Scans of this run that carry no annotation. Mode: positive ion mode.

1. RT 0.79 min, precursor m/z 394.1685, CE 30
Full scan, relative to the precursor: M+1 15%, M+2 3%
74.0965 24
140.0684 999
141.0720 41
363.0898 36

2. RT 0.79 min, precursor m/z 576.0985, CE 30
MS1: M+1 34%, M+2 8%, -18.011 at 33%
174.9698 112
185.9617 189
186.9689 85
203.9720 186
215.9723 160
216.9798 98
227.9713 89
233.9827 271
275.9932 485
277.0011 999
287.9927 104
294.0041 400
295.0089 83
306.0023 190
307.0104 104
324.0147 293
337.0211 272
397.0419 211

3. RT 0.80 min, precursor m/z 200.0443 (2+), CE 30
73.0285 880
85.0285 602
97.0285 360
110.0126 389
119.0180 395
125.0176 335
127.0391 298
140.0231 274
146.0230 999
152.0231 340
155.0285 734
158.9968 508
161.0284 492
170.0340 270
170.9966 438
182.0343 279
191.0390 621
219.0176 356

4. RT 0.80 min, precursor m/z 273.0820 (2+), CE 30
69.0336 271
73.0285 477
85.0285 999
97.0284 330
127.0392 358
143.0187 320
145.0494 218
155.0186 220
156.0425 252
161.0298 177
173.0297 310
174.0459 243
183.0508 219
185.0300 182
203.0405 839
204.0424 167
245.0513 364
263.0614 318

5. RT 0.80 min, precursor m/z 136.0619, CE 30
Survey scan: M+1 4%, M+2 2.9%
136.0259 5
136.0345 7
136.0398 5
136.0618 999
136.0836 6
136.0894 7

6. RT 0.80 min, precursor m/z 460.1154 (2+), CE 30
97.0285 325
127.0394 286
145.0497 314
174.9689 111
206.0456 328
234.9898 131
261.0575 77
276.9653 114
277.0008 911
278.0055 103
279.0025 154
295.0130 168
337.0218 299
397.0439 999
398.0485 107
399.0446 161
430.2258 68
672.1249 66

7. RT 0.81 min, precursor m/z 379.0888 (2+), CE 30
85.0285 999
85.3183 172
86.4240 187
97.0285 440
127.0395 248
132.3684 189
236.9915 331
238.9865 323
297.0129 467
298.0157 177
299.0089 254
342.6009 176
363.0948 212
381.0935 395
387.8524 193

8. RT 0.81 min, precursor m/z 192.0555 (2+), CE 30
57.0336 271
61.0285 323
69.0339 269
73.0285 999
85.0285 970
97.0287 348
117.0292 275
127.0396 261
132.0343 243
138.0351 348
143.0192 391
147.0404 221
153.0397 234
155.0195 614
161.0304 234
173.0302 565
185.0298 518
203.0406 425

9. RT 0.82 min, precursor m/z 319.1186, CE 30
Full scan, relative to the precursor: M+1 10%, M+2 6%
104.1071 127
136.0619 152
184.0640 999
185.0670 39

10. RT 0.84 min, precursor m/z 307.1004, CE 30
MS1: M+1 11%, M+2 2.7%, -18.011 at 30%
148.9715 42
261.2800 44
275.0739 917
276.0792 75
307.1004 999

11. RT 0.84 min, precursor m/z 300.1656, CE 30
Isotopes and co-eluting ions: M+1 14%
65.9540 997
140.4013 999

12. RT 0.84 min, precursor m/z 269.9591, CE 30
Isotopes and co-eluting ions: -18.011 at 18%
69.0336 282
85.0286 999
97.0285 541
127.0394 844
145.0497 310
150.9251 429
157.9663 798
180.9350 316
185.9615 844
186.9694 571
210.9445 454
234.9890 400
251.9485 403

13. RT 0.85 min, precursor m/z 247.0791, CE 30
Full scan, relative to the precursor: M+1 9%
62.0602 127
90.9321 87
102.0915 291
118.0865 192
124.0873 330
132.9718 90
141.0833 87
146.1174 122
247.0791 999

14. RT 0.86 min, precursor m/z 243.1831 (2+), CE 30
57.0700 48
62.0601 201
81.0700 90
85.0649 50
102.0915 999
103.0949 51
123.1170 368
124.1203 34
128.1074 42
173.1232 27
193.1387 143
193.6409 34
202.1079 83
243.1834 113
302.1966 468
303.2000 94
345.2378 65
424.3067 83

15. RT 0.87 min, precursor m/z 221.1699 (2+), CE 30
58.0652 822
60.0808 84
62.0601 323
81.0700 157
84.0808 52
102.0915 999
119.0492 53
123.1170 698
124.1205 61
140.1436 106
163.0392 293
171.1256 113
178.1229 67
221.1700 245
258.1704 914
259.1734 135
302.1962 200
380.2797 156

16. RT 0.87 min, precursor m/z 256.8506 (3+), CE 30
81.0700 273
85.0650 124
102.0915 999
114.5653 80
123.1170 652
143.0948 166
145.0517 64
193.1385 559
193.6412 169
202.1077 510
204.3607 60
245.1517 83
253.0782 61
284.1882 62
302.1957 398
345.2384 227
485.7120 67
569.7676 68

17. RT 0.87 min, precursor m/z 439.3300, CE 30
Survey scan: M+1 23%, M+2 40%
89.1073 138
113.8478 135
157.8833 131
185.1904 119
202.1808 999
218.1368 127

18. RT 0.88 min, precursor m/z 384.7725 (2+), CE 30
92.1213 96
102.0913 999
123.1173 297
184.1700 166
202.1076 213
204.0097 93
234.1767 122
264.8906 91
265.0933 90
284.1893 184
285.2555 90
334.7281 105
519.8035 101
585.3767 338
678.4556 100

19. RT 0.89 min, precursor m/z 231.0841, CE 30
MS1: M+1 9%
163.1971 390
172.0757 417
183.9016 411
195.8168 390
231.0846 999

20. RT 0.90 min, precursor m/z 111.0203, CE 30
42.0339 315
70.9577 10
77.9988 332
78.9989 87
79.9968 11
87.0041 999
88.0043 812
89.0019 218
90.0081 10
94.0121 23
95.0119 19
96.0096 50
97.0096 232
98.0073 62
99.0131 15
100.0124 22
111.0204 16

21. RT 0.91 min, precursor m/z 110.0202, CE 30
42.0340 176
68.9940 11
77.9989 319
78.9991 17
86.0065 38
87.0042 999
88.0043 274
94.0121 19
96.0094 41
97.0096 86

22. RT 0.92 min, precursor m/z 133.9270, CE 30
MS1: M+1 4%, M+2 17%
86.0969 445
87.0264 150
87.0996 999
88.8792 150
92.9010 464
92.9664 186
120.0237 325
133.9278 181

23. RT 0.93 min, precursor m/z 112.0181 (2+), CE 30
78.9989 73
79.4978 48
79.9967 47
88.0043 999
88.5029 147
89.0020 582
90.0011 46
90.5071 59
97.0097 280
98.0073 150
99.5123 350
100.0125 41
100.5101 237
115.9641 108
117.9595 75
133.9747 94
135.9700 39
138.9801 50

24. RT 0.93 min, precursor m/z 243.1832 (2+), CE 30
66.5764 207
73.5866 185
81.1383 198
95.7761 183
102.0913 999
113.7883 209
123.1175 254
167.3328 191
302.1968 357
336.7768 194

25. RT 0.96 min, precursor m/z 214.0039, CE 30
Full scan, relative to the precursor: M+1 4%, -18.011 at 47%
81.4649 821
113.9645 942
124.7620 959
130.6375 999
179.2381 903

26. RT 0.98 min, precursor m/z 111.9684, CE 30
42.0339 196
70.9419 22
78.9990 79
79.9965 36
88.0043 999
89.0020 515
90.0005 30
95.0122 18
97.0096 299
98.0073 140
100.0113 36
101.0111 13
106.0146 10
108.0199 11
111.9687 10

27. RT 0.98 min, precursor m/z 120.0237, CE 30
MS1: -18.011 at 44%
68.0943 190
73.0843 674
103.0546 277
113.0875 184
120.0237 999

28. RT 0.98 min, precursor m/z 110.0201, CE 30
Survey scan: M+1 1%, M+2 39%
42.0339 207
59.0492 16
68.9934 25
77.0012 17
77.9988 520
78.9989 21
85.0066 30
86.0065 37
87.0040 999
88.0042 306
90.0082 19
94.0119 41
95.0121 14
97.0096 50
98.0144 38
99.0135 20
107.0197 29
110.0201 71

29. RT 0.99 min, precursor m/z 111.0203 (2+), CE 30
77.9988 417
78.9990 56
87.0041 999
87.5054 97
88.0043 710
88.5029 66
89.0020 178
89.5068 167
90.5070 62
97.0097 165
98.5121 183
99.5124 331
100.5101 95
111.0204 54
113.9638 234
115.9642 80
131.9744 148
133.9748 66

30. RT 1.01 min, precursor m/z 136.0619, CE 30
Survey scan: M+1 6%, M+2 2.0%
53.9391 20
91.0540 7
112.9763 69
136.0619 999

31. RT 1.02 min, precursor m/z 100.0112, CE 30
42.0340 325
56.0496 258
59.0604 999
88.0044 582

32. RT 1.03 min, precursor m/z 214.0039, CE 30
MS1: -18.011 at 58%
60.9744 771
63.3021 815
66.5719 914
86.4323 910
119.4734 793
159.1179 965
191.4635 999

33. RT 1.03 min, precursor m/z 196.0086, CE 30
45.0337 222
53.0620 237
126.9720 276
130.9822 425
131.9509 231
144.9973 999
149.9621 295
172.9758 249
172.9932 763

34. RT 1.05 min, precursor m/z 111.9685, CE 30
42.0339 191
70.9420 27
78.9990 58
79.9967 25
88.0043 999
89.0020 474
90.0005 42
97.0096 295
98.0074 145
99.0061 11
100.0124 31
101.0114 13
106.0152 10
111.9685 12

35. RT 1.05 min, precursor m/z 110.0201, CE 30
42.0339 193
59.0492 14
68.9934 24
77.0012 17
77.9988 500
78.9989 21
85.0067 14
86.0065 35
87.0040 999
88.0042 287
90.0083 14
94.0118 20
96.0093 15
97.0096 47
98.0145 37
99.0134 16
107.0197 28
110.0201 59

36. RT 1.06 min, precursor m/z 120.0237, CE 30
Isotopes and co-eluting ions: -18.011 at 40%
46.6813 202
48.9234 221
56.3772 203
61.3850 258
86.5188 225
120.0238 999

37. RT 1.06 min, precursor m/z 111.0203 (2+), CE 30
77.9988 384
78.9989 47
87.0041 999
87.5054 91
88.0042 668
88.5029 75
89.0019 173
89.5068 157
90.5070 47
97.0096 165
98.5121 168
99.5123 299
100.5100 82
111.0203 41
113.9638 223
115.9642 72
131.9743 154
133.9748 60

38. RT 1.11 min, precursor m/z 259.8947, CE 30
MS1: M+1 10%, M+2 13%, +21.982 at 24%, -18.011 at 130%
51.1197 833
74.8463 874
89.2825 983
95.5738 999
144.4348 912
145.4241 920

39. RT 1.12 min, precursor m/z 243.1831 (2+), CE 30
57.0699 238
62.0601 180
67.0542 66
81.0700 85
85.0649 264
102.0915 818
123.1170 360
143.0944 53
164.6098 164
173.1226 110
193.1387 999
193.6404 224
202.1077 560
243.1826 97
302.1967 187
324.2174 165
345.2389 465
346.2422 88

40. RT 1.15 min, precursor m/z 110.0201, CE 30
42.0339 180
68.9933 12
77.0012 12
77.9988 352
78.9990 14
86.0065 36
87.0041 999
88.0043 201
96.0094 41
97.0096 61

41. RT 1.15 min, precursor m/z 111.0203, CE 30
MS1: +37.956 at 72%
42.0339 247
68.9933 15
70.9417 10
77.9988 384
78.9988 49
87.0041 999
88.0043 634
89.0020 143
96.0094 38
97.0096 161
98.0074 41
99.0136 17
100.0135 12
111.0205 13

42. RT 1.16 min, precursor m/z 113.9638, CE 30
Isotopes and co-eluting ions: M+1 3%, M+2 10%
42.0339 25
44.0495 51
55.9345 18
68.0496 16
70.0288 36
71.9402 17
72.9372 999
73.9376 13
86.0602 11
90.0008 130
90.9478 642
91.0007 37
96.0082 17
99.0061 50
100.0059 15
108.9584 121
113.9638 501

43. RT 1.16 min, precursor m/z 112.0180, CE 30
42.0339 208
70.9420 40
70.9580 12
78.9989 75
79.9966 45
88.0043 999
89.0020 573
90.0005 46
97.0096 313
98.0073 174
99.0063 16
100.0123 45
101.0112 14
106.0148 13
112.0179 14

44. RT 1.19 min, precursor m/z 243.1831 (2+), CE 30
57.0701 290
62.0602 370
69.6208 260
71.3026 237
74.3387 254
102.0917 999
104.2958 221
109.0568 287
123.1171 462
164.6082 292
193.1389 662
193.6399 310
202.1078 682
227.0127 238
345.2368 524

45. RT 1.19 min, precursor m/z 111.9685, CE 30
42.0339 180
70.9419 28
78.9989 78
79.9967 26
88.0043 999
88.9525 13
89.0020 457
90.0007 39
97.0096 284
98.0073 140
100.0126 33
101.0111 14
111.9683 12

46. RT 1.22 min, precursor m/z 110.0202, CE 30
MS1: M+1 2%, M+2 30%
42.0340 195
59.0493 14
68.9934 29
77.0012 21
77.9988 547
78.9989 18
86.0066 36
87.0041 999
88.0043 245
90.0083 20
96.0094 12
97.0097 40
98.0145 39
99.0135 21
107.0198 28
110.0202 84

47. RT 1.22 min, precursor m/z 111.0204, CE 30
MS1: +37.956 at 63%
42.0340 243
68.9936 10
70.9422 10
77.9989 337
78.9990 40
79.9967 12
87.0042 999
88.0043 541
89.0020 135
96.0095 39
97.0097 153
98.0073 43
99.0135 14
100.0128 15
107.0201 10
111.0205 12

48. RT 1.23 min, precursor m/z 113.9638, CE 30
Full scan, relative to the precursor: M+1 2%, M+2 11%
42.0340 25
44.0496 58
55.9346 15
68.0496 16
69.0699 10
70.0289 10
71.9405 14
72.9373 999
73.9376 13
86.0713 14
90.0008 145
90.9478 658
91.0008 49
99.0061 72
100.0062 16
100.9434 17
108.9584 123
113.9638 520

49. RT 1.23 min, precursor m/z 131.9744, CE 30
44.0496 25
53.9096 18
69.0702 26
71.9296 32
72.9372 63
86.0965 999
87.0998 36
87.9983 17
88.0045 61
89.9400 168
90.9035 32
90.9481 22
97.0090 25
107.9505 112
113.9637 94
125.9611 60
131.9751 17

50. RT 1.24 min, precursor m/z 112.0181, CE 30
42.0339 209
59.0492 12
70.9420 37
78.9990 69
79.9966 35
88.0043 999
88.9526 10
89.0020 615
90.0006 44
97.0096 298
98.0073 187
99.0062 15
100.0119 45
101.0114 19
106.0146 11
112.0183 14

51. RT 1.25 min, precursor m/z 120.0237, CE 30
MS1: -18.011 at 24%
78.9306 337
102.0132 308
111.9426 249
120.0239 999

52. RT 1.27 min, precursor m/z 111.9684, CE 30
42.0339 184
70.9418 35
78.9990 67
79.9965 36
88.0043 999
88.9524 11
89.0020 498
90.0005 38
97.0096 295
98.0073 163
100.0117 27
101.0106 11
108.0201 12

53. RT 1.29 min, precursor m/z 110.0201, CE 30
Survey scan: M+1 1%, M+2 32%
42.0339 196
59.0492 13
68.9934 22
77.0012 18
77.9988 535
78.9989 17
86.0065 40
87.0040 999
88.0042 231
90.0082 20
96.0094 11
97.0095 34
98.0144 39
99.0136 20
107.0197 26
110.0201 84

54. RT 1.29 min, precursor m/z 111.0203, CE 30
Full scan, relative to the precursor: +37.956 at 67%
42.0339 209
68.9935 15
77.9988 323
78.9990 33
87.0041 999
88.0043 486
89.0020 115
96.0094 39
97.0097 131
98.0074 40
99.0136 17
100.0120 15
111.0203 11

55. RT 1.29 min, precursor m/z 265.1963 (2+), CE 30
73.0285 430
85.4543 207
89.4931 219
102.0915 755
110.7143 207
112.9143 214
115.9821 251
121.3502 203
123.1175 274
193.1393 999
193.6400 223
202.1083 334
222.9055 200
270.8119 199
324.2171 360
345.2398 280
348.2063 199

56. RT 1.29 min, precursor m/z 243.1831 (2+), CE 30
52.1966 46
62.0600 218
81.0700 76
102.0915 999
117.5271 47
123.1167 310
193.1387 110
230.1443 45
243.1836 62
294.1761 47
302.1963 474
424.3087 57

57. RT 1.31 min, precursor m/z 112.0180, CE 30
42.0339 215
69.9941 11
70.9417 37
78.9990 71
79.9967 42
88.0043 999
88.9527 13
89.0020 581
90.0007 56
97.0096 300
98.0074 180
99.0065 15
100.0115 56
101.0106 26
109.0183 13
112.0183 15

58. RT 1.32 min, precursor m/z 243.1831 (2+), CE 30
57.0700 13
62.0601 194
81.0698 65
84.0809 15
95.0857 15
102.0914 999
103.0950 92
123.1169 305
124.1203 51
128.1070 40
184.1698 20
243.1829 61
302.1964 404
303.1999 136
304.2030 18
424.3065 60
425.3090 32

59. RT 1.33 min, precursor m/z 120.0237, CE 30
73.0843 142
78.9297 156
93.0701 542
103.0545 999
120.0237 474

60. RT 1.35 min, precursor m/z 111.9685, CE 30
42.0339 187
70.9418 31
78.9990 70
79.9966 39
88.0043 999
89.0020 475
90.0006 37
97.0096 276
98.0072 146
100.0118 33
101.0110 12
111.9687 11

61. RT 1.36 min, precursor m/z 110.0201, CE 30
42.0339 199
59.0492 13
68.9934 27
77.0012 19
77.9988 528
78.9989 16
86.0065 36
87.0040 999
88.0042 204
90.0082 21
96.0094 12
97.0096 33
98.0144 38
99.0134 21
107.0197 27
110.0201 92

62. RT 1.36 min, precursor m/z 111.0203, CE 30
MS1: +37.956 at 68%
42.0339 236
68.9934 13
77.9988 347
78.9989 38
87.0041 999
88.0043 510
89.0020 127
90.0082 10
96.0094 38
97.0096 121
98.0074 37
99.0133 14
100.0119 14
111.0203 10

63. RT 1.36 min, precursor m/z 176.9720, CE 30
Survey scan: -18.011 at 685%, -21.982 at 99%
104.9876 149
114.9714 907
117.0887 169
153.9373 178
160.0755 999
172.1436 140

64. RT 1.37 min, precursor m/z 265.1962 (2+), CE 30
81.6284 331
85.0653 481
102.0913 397
123.1170 566
146.1176 771
149.4957 375
181.4710 330
202.1086 627
215.1520 999
389.2713 540

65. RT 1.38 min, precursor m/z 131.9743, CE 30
44.0495 27
69.0702 26
71.9295 65
72.9374 57
86.0965 999
87.1003 32
88.0044 49
89.0021 34
89.9400 225
97.0090 25
107.9504 144
112.9563 24
113.9641 80
125.9616 111
131.9751 26

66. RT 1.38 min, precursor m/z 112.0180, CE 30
42.0339 226
70.9419 41
78.9989 82
79.9964 33
88.0043 999
88.9523 14
89.0020 582
90.0008 44
97.0096 320
98.0072 193
99.0064 21
100.0118 38
101.0110 18
108.0202 13
112.0181 17

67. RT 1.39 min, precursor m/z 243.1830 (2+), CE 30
62.0601 198
67.0544 12
81.0700 67
84.0809 15
95.0855 13
102.0915 999
103.0949 40
123.1170 346
124.1203 31
128.1071 43
184.1700 21
243.1834 104
302.1967 505
303.2001 73
424.3069 79
425.3108 17

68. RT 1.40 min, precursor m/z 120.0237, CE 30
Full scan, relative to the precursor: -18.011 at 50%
42.9547 287
73.0840 379
103.0542 333
116.1318 345
120.0237 999

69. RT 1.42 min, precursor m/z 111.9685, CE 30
42.0339 204
70.9420 24
78.9990 106
79.9967 40
88.0043 999
89.0020 422
90.0006 31
97.0096 269
98.0072 134
100.0127 31
101.0111 13
111.9684 10

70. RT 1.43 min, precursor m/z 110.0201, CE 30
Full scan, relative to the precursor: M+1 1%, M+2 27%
42.0339 198
68.9935 17
77.0011 15
77.9988 384
78.9989 18
86.0065 31
87.0041 999
88.0043 148
96.0094 36
97.0096 38
99.0134 12
110.0200 11

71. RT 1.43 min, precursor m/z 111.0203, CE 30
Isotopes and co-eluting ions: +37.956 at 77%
42.0339 224
68.9935 13
77.9988 346
78.9989 42
87.0041 999
88.0043 453
89.0019 100
96.0094 40
97.0096 116
98.0073 33
99.0137 15
100.0129 14
111.0204 12

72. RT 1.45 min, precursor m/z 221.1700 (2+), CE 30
57.3956 123
58.0653 846
62.0603 480
63.2722 123
81.0701 253
102.0915 999
106.0111 120
119.0493 234
123.1168 808
140.1441 156
178.1227 293
231.3654 129
258.1707 924
298.0237 142
302.1996 152
309.5887 146
380.2766 151
440.8259 124

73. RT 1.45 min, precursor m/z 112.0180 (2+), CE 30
70.9420 43
78.9989 77
79.4977 45
88.0043 999
88.5029 196
89.0020 595
90.0007 46
90.5068 68
97.0095 293
98.0073 187
99.5123 388
100.0119 50
100.5100 223
115.9642 112
117.9598 62
133.9747 101
135.9701 50
138.9803 45

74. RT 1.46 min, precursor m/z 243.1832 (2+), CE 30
62.0602 175
79.7578 55
81.0700 88
83.1329 45
102.0914 999
103.0947 70
112.6428 48
123.1168 437
128.1079 65
192.3509 56
243.1837 119
302.1974 559
424.3065 74

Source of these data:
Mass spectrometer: Thermo Orbitrap Exploris 120
This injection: material: sterilized milk culture; strain: isolate CR2; group: thermophile; method: positive ion mode; treatment: thermophilic isolate inoculated, 55 C for 48 hours; chromatography: Reversed phase; ACQUITY UPLC HSS T3 (150 x 2.1mm,1.8um)
Data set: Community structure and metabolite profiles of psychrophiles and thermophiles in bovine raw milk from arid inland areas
